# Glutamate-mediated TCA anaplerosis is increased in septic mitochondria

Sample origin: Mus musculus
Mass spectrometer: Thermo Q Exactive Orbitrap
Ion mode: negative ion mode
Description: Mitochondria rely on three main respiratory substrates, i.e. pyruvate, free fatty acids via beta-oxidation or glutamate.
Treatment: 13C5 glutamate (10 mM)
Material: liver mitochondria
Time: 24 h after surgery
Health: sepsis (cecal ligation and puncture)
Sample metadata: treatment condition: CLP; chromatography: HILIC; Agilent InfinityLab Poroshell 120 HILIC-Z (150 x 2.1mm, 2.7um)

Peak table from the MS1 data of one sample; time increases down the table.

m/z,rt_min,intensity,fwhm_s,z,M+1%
154.929,8.77,7.2e5,17,-,-
146.046,8.77,6.7e5,4,-,-
124.992,8.77,5.9e5,4,-,-
197.808,8.78,3.6e6,2,1,2
233.079,8.78,1.3e6,4,1,7
132.947,8.78,4.3e5,5,-,-
298.143,8.78,3.9e5,7,1,13
176.057,8.78,2.7e5,4,-,-
195.811,8.79,3.0e6,2,-,-
134.895,8.79,1.9e6,5,-,-
92.928,8.79,1.1e6,5,-,-
72.943,8.79,9.5e5,3,-,-
70.946,8.79,8.2e5,3,-,-
94.925,8.79,8.0e5,5,-,-
136.892,8.79,5.6e5,5,-,-
272.156,8.79,5.5e5,5,-,-
200.098,8.79,4.5e5,3,-,-
203.068,8.79,4.0e5,4,-,-
201.803,8.79,3.7e5,2,-,-
274.153,8.79,3.6e5,5,-,-
202.095,8.79,3.4e5,3,-,-
162.839,8.79,3.3e5,2,-,-
160.842,8.79,3.0e5,3,-,-
330.133,8.79,2.4e5,7,-,-
173.057,8.79,2.3e5,4,-,-
193.816,8.79,2.3e5,2,-,-
74.940,8.79,2.3e5,3,-,-
89.025,8.80,3.2e6,3,-,-
374.087,8.80,2.6e6,4,1,12
133.052,8.81,4.0e6,2,-,-
119.035,8.81,1.3e6,15,1,4
326.066,8.81,4.7e5,5,-,-
265.113,8.81,3.0e5,5,-,-
176.981,8.81,2.4e5,5,-,-
377.087,8.82,1.6e6,7,1,14
116.973,8.82,9.3e5,8,-,-
187.073,8.82,4.4e5,6,-,-
118.970,8.82,3.2e5,8,-,-
436.088,8.82,3.0e5,8,1,18
192.959,8.82,2.8e5,6,-,-
396.069,8.83,3.7e5,5,1,13
285.099,8.83,2.6e5,5,-,-
146.983,8.84,5.7e5,5,-,-
261.042,8.84,2.8e5,7,-,-
148.980,8.84,2.1e5,4,-,-
420.114,8.85,4.0e5,5,1,17
278.115,8.85,3.1e5,7,-,-
208.984,8.86,6.0e5,6,-,-
259.131,8.86,2.3e5,8,-,-
229.012,8.87,2.2e6,8,1,5
243.099,8.87,1.6e6,23,1,10
171.028,8.87,1.6e6,7,1,5
201.039,8.87,7.6e5,5,-,-
92.035,8.87,5.9e5,7,-,-
265.081,8.87,5.0e5,13,1,12
223.000,8.87,4.3e5,62,-,-
260.977,8.87,2.3e5,57,-,-
178.973,8.88,1.1e6,37,-,-
309.144,8.88,6.9e5,21,1,16
280.169,8.88,4.4e5,28,1,14
251.095,8.89,2.1e5,6,-,-
138.077,8.90,2.8e5,7,-,-
285.086,8.91,1.7e6,9,-,-
221.084,8.91,6.3e5,7,-,-
225.065,8.91,3.5e5,9,-,-
289.034,8.91,3.2e5,9,-,-
142.066,8.91,2.6e5,9,-,-
323.042,8.91,2.5e5,8,-,-
138.074,8.92,9.7e5,8,-,-
116.051,8.92,8.2e5,9,-,-
245.115,8.93,5.3e6,8,1,11
250.132,8.93,1.4e6,8,1,7
245.066,8.93,1.1e6,8,-,-
133.050,8.93,4.2e5,4,-,-
267.097,8.93,3.9e5,9,-,-
295.123,8.93,3.1e5,6,-,-
144.046,8.93,2.3e5,17,-,-
372.092,8.95,9.2e5,8,1,15
359.125,8.95,3.1e5,6,-,-
128.036,8.96,3.9e6,9,1,6
132.049,8.96,2.5e6,8,1,16
259.082,8.96,2.0e6,8,-,-
289.094,8.96,2.0e6,6,-,-
253.012,8.96,1.1e6,8,-,-
475.170,8.96,8.1e5,9,1,11
191.011,8.96,7.9e5,9,-,-
251.104,8.96,3.8e5,39,1,14
231.030,8.96,3.6e5,8,-,-
210.039,8.96,2.9e5,9,-,-
291.042,8.96,2.7e5,9,-,-
193.008,8.96,2.5e5,9,-,-
284.077,8.96,2.2e5,6,-,-
424.149,8.96,2.2e5,5,-,-
323.126,8.97,8.8e5,9,1,17
297.059,8.97,6.9e5,9,-,-
307.105,8.97,2.6e5,9,-,-
371.098,8.97,2.2e5,6,-,-
379.062,8.97,2.1e5,10,-,-
117.056,8.98,2.2e5,8,-,-
330.168,8.99,4.1e5,8,-,-
192.053,8.99,3.8e5,9,-,-
231.051,8.99,2.9e5,9,-,-
155.034,8.99,2.7e5,7,-,-
218.030,8.99,2.7e5,8,-,-
316.152,9.00,3.4e5,8,-,-
275.089,9.03,1.2e6,10,-,-
297.071,9.03,4.1e5,11,-,-
277.087,9.05,7.0e5,8,1,13
261.125,9.07,7.2e5,10,-,-
344.183,9.08,2.2e5,11,-,-
220.120,9.09,7.2e5,8,1,9
202.027,9.09,4.3e5,116,-,-
404.119,9.09,3.6e5,8,1,15
368.095,9.10,1.2e6,8,1,12
300.121,9.10,5.7e5,11,1,12
322.115,9.11,4.2e6,8,1,14
259.023,9.11,8.9e5,13,1,9
364.189,9.12,2.3e5,11,-,-
185.044,9.15,3.5e6,16,-,-
171.007,9.15,2.3e6,5,1,3
283.029,9.16,5.7e5,126,1,16
261.030,9.16,2.9e5,111,-,-
127.015,9.18,2.5e6,23,-,-
287.995,9.18,2.1e5,73,-,-
185.044,9.20,3.8e6,5,-,-
249.056,9.21,2.1e6,11,1,8
379.211,9.22,2.5e5,11,-,-
271.038,9.23,1.1e6,9,1,11
171.078,9.23,4.2e5,9,-,-
265.120,9.24,4.7e6,15,1,15
201.026,9.24,3.3e6,129,1,6
259.131,9.24,1.2e6,8,1,12
421.077,9.24,6.4e5,11,-,-
227.104,9.24,5.7e5,8,1,11
221.094,9.24,4.2e5,15,1,16
129.104,9.24,2.5e5,8,-,-
299.007,9.25,5.9e5,80,-,-
347.123,9.25,5.0e5,14,1,15
127.002,9.26,1.3e6,221,-,-
286.178,9.26,2.6e5,9,-,-
341.134,9.27,2.8e5,8,-,-
217.004,9.28,4.2e6,99,1,6
305.024,9.28,1.2e6,33,-,-
203.024,9.28,5.5e5,108,-,-
155.002,9.28,3.9e5,154,-,-
169.062,9.28,2.8e5,208,-,-
282.959,9.28,2.5e5,44,-,-
156.991,9.29,2.9e5,251,-,-
387.027,9.31,4.4e5,28,-,-
467.229,9.32,2.3e5,9,1,24
279.136,9.33,1.1e6,21,1,15
381.010,9.33,2.2e5,33,-,-
431.253,9.34,5.3e5,10,1,19
231.099,9.34,2.9e5,15,-,-
300.050,9.35,4.0e5,14,-,-
289.105,9.36,1.2e6,9,1,11
311.087,9.36,3.9e5,8,-,-
185.044,9.37,4.0e6,12,-,-
127.015,9.37,2.8e6,15,-,-
75.009,9.37,2.1e6,172,-,-
157.012,9.37,4.2e5,33,-,-
126.031,9.37,2.6e5,385,-,-
474.222,9.37,2.1e5,9,1,26
159.103,9.38,2.5e6,90,1,10
122.025,9.38,1.6e6,284,-,-
136.041,9.38,5.8e5,683,-,-
100.004,9.38,2.3e5,90,-,-
169.012,9.38,2.2e5,27,-,-
235.109,9.43,9.0e5,14,1,12
278.115,9.43,5.5e5,9,1,14
119.035,9.45,8.4e5,4,-,-
291.103,9.45,6.5e5,8,1,11
332.111,9.45,2.7e5,9,-,-
344.183,9.46,2.2e5,9,-,-
272.090,9.55,1.1e6,8,1,11
273.146,9.55,1.0e6,9,1,12
410.063,9.55,6.1e5,14,1,14
294.185,9.55,2.4e5,16,-,-
307.075,9.55,2.2e5,9,-,-
360.124,9.56,4.5e5,9,1,17
440.052,9.57,5.1e5,7,1,13
350.041,9.57,3.7e5,13,-,-
453.103,9.58,5.5e5,14,1,19
212.934,9.58,3.8e5,11,-,-
462.034,9.58,3.2e5,8,-,-
308.081,9.58,3.2e5,10,-,-
285.038,9.58,2.1e5,18,-,-
244.960,9.59,2.3e6,11,1,3
230.945,9.59,3.1e5,15,-,-
208.984,9.59,2.2e5,19,-,-
378.935,9.59,2.2e5,9,-,-
192.989,9.60,4.2e6,16,1,4
237.015,9.60,2.2e6,17,1,6
260.105,9.60,1.5e6,13,1,14
274.992,9.60,1.1e6,17,-,-
296.974,9.60,9.6e5,21,1,6
168.944,9.60,4.6e5,16,-,-
226.146,9.60,4.0e5,238,1,15
326.964,9.60,4.0e5,12,-,-
222.978,9.60,3.2e5,9,-,-
362.121,9.60,3.2e5,8,-,-
319.018,9.61,4.1e5,22,-,-
374.194,9.61,3.1e5,10,1,17
73.030,9.61,2.9e5,90,-,-
214.971,9.61,2.8e5,19,-,-
166.018,9.68,3.0e5,11,-,-
399.274,9.70,2.3e5,13,-,-
87.009,9.72,7.1e5,262,-,-
288.121,9.73,3.3e6,11,1,12
310.103,9.73,9.5e5,8,-,-
185.044,9.80,4.8e6,26,-,-
341.110,9.80,4.0e6,129,-,-
483.135,9.80,6.5e5,119,1,19
423.113,9.80,3.4e5,117,-,-
217.084,9.81,5.5e5,11,1,8
160.999,9.81,4.4e5,57,-,-
342.113,9.84,5.5e5,129,-,-
401.131,9.85,1.9e6,127,-,-
279.085,9.85,1.4e6,15,1,10
540.280,9.85,3.8e5,8,1,28
311.108,9.91,5.7e5,13,1,17
330.168,9.92,2.6e5,11,-,-
241.120,9.94,2.5e5,9,-,-
273.146,9.95,3.9e6,9,1,13
278.163,9.95,9.4e5,9,1,7
185.044,9.96,4.2e6,14,-,-
304.131,9.96,1.9e6,9,1,16
355.149,9.96,3.6e5,9,1,15
386.134,9.96,2.2e5,9,1,20
164.003,9.98,7.2e5,11,-,-
322.045,10.00,3.9e5,17,1,11
274.120,10.02,1.9e6,18,1,16
127.015,10.05,1.9e6,6,-,-
143.992,10.05,1.8e6,16,-,-
187.073,10.05,3.5e5,12,-,-
119.947,10.05,2.3e5,17,-,-
146.966,10.06,1.3e6,7,-,-
188.018,10.08,1.9e6,17,1,5
404.106,10.08,5.8e5,16,1,12
236.041,10.08,2.2e5,16,-,-
130.051,10.10,1.4e6,13,1,5
279.136,10.11,4.1e5,13,-,-
88.041,10.11,2.5e5,12,-,-
229.012,10.12,2.6e5,14,-,-
344.183,10.12,2.6e5,15,-,-
267.097,10.14,2.2e6,12,1,11
119.035,10.14,7.3e5,15,-,-
187.109,10.18,4.0e5,156,-,-
185.044,10.19,5.4e6,9,-,-
151.063,10.19,4.2e6,33,-,-
316.188,10.19,3.7e5,16,-,-
349.100,10.19,3.4e5,12,1,13
346.163,10.22,2.2e5,15,-,-
231.099,10.23,3.9e6,11,1,10
253.081,10.23,3.8e6,11,1,10
213.089,10.23,2.1e6,11,-,-
116.072,10.23,8.8e5,12,1,6
335.084,10.23,7.0e5,10,1,15
169.099,10.23,2.5e5,11,-,-
302.137,10.23,2.4e5,15,-,-
113.036,10.24,2.3e5,13,-,-
306.147,10.26,9.9e5,11,-,-
305.019,10.26,2.8e5,8,-,-
662.102,10.30,6.1e5,7,1,25
110.976,10.31,8.1e5,18,-,-
300.194,10.32,5.4e5,9,1,16
151.063,10.35,4.0e6,15,-,-
119.035,10.35,7.0e5,7,-,-
106.070,10.35,4.6e5,138,-,-
300.103,10.35,2.7e5,9,-,-
127.015,10.36,2.2e6,32,-,-
277.093,10.36,2.4e5,68,-,-
387.190,10.37,2.9e5,19,1,23
173.045,10.38,1.5e6,137,-,-
286.178,10.38,6.6e5,59,1,15
402.135,10.38,3.1e5,124,-,-
263.071,10.39,3.2e6,13,1,10
115.040,10.39,9.2e5,63,-,-
316.152,10.39,5.8e5,11,1,15
375.155,10.40,4.0e5,19,-,-
233.066,10.40,3.4e5,133,-,-
293.151,10.41,4.9e6,19,-,-
330.168,10.41,6.1e5,11,-,-
364.119,10.42,2.3e5,8,-,-
119.035,10.43,6.5e5,4,-,-
255.048,10.43,5.5e5,87,-,-
294.155,10.44,7.7e5,19,-,-
259.023,10.45,4.8e5,16,-,-
357.179,10.46,1.5e6,8,1,17
417.200,10.46,4.6e5,9,1,16
393.156,10.47,8.2e5,8,1,15
502.290,10.49,4.2e5,12,1,27
478.245,10.49,2.9e5,12,-,-
442.269,10.51,8.1e5,12,1,21
401.205,10.51,2.6e5,11,1,22
201.089,10.52,1.8e6,13,1,8
295.094,10.53,2.7e6,14,1,14
277.123,10.53,1.5e6,9,1,12
313.100,10.53,3.1e5,8,-,-
331.142,10.54,7.3e5,13,-,-
343.131,10.55,1.2e6,15,1,18
143.021,10.58,2.1e5,272,-,-
151.063,10.59,3.7e6,47,-,-
290.115,10.62,1.2e6,15,1,15
445.158,10.62,4.1e5,86,-,-
227.054,10.63,2.2e5,45,-,-
142.020,10.64,1.1e6,276,-,-
311.108,10.64,7.9e5,15,1,15
296.185,10.64,3.2e5,46,-,-
164.072,10.64,2.1e5,71,-,-
183.028,10.65,3.7e5,51,-,-
186.047,10.66,4.2e5,74,-,-
334.178,10.67,4.1e5,29,-,-
358.199,10.67,3.8e5,18,1,23
302.137,10.67,3.7e5,12,-,-
363.216,10.67,2.5e5,16,-,-
625.161,10.68,3.1e5,6,1,21
201.125,10.71,6.1e5,14,1,9
267.097,10.71,2.6e5,14,-,-
349.100,10.71,2.5e5,14,-,-
346.163,10.71,2.4e5,19,-,-
314.209,10.72,9.0e5,10,1,20
327.118,10.72,5.3e5,15,-,-
309.110,10.72,3.8e5,9,1,14
127.015,10.73,2.0e6,34,-,-
105.044,10.73,2.3e5,32,-,-
374.231,10.74,2.2e5,10,-,-
229.070,10.75,2.8e6,44,1,9
349.050,10.75,3.5e5,74,1,13
311.073,10.75,2.7e5,42,-,-
267.047,10.76,1.0e6,75,-,-
277.087,10.82,4.0e6,15,1,10
282.104,10.82,2.1e6,15,1,6
288.121,10.84,2.1e5,11,-,-
126.905,10.85,1.5e6,26,-,-
119.035,10.89,6.0e5,14,-,-
375.155,10.91,7.9e5,14,1,16
388.156,10.91,2.4e5,11,1,16
223.021,10.92,2.2e6,147,-,-
294.155,10.92,1.5e6,15,1,6
230.177,10.92,5.1e5,80,-,-
323.126,10.92,3.6e5,10,1,18
332.147,10.96,2.5e5,8,-,-
405.033,10.96,2.4e5,9,-,-
345.011,10.98,3.7e5,11,1,13
344.183,10.98,2.6e5,11,-,-
126.905,11.00,1.8e6,8,-,-
330.168,11.00,2.5e5,11,-,-
300.194,11.01,5.0e5,18,1,15
246.056,11.01,2.2e5,13,-,-
119.035,11.03,6.1e5,5,-,-
309.110,11.04,4.5e6,14,-,-
391.113,11.04,3.7e5,14,-,-
314.127,11.05,8.5e5,14,1,9
310.113,11.07,6.8e5,15,1,8
331.092,11.07,4.2e5,15,-,-
229.162,11.07,2.3e5,7,-,-
119.035,11.08,6.2e5,3,-,-
330.204,11.08,2.9e5,37,-,-
231.163,11.08,2.5e5,18,-,-
393.163,11.09,4.5e5,20,-,-
230.154,11.10,3.4e5,19,-,-
126.905,11.11,2.8e6,7,-,-
312.163,11.11,4.1e5,20,-,-
104.044,11.13,1.6e6,65,-,-
119.035,11.13,6.8e5,17,-,-
103.042,11.14,2.1e5,7,-,-
126.905,11.15,2.7e6,3,-,-
229.162,11.15,2.3e5,12,-,-
355.186,11.16,5.5e5,19,1,17
349.100,11.16,3.4e5,13,-,-
371.145,11.16,2.2e5,12,-,-
311.160,11.17,2.8e6,21,-,-
185.166,11.17,8.9e5,20,-,-
327.118,11.17,7.3e5,13,-,-
263.071,11.18,1.6e6,11,-,-
285.053,11.18,1.2e6,11,1,11
130.088,11.19,5.0e5,21,-,-
199.059,11.19,3.8e5,50,-,-
117.056,11.20,2.0e6,45,-,-
229.151,11.20,2.2e5,19,-,-
299.069,11.21,7.8e5,13,-,-
201.125,11.22,8.2e5,14,-,-
267.097,11.22,3.3e5,14,-,-
126.905,11.27,4.6e6,7,-,-
215.141,11.27,3.0e5,13,-,-
363.116,11.27,2.3e5,14,-,-
264.147,11.28,4.4e6,15,1,7
337.045,11.28,6.8e5,9,1,11
721.436,11.29,2.5e5,8,1,38
362.051,11.30,8.1e5,9,1,11
304.131,11.30,5.3e5,14,1,18
341.134,11.30,3.4e5,14,1,15
270.168,11.31,2.8e5,12,-,-
281.113,11.33,8.9e5,14,-,-
286.129,11.33,3.7e5,14,-,-
343.132,11.33,3.7e5,18,1,15
260.024,11.39,3.4e5,9,1,21
151.063,11.41,1.7e6,11,-,-
219.045,11.41,4.6e5,13,1,10
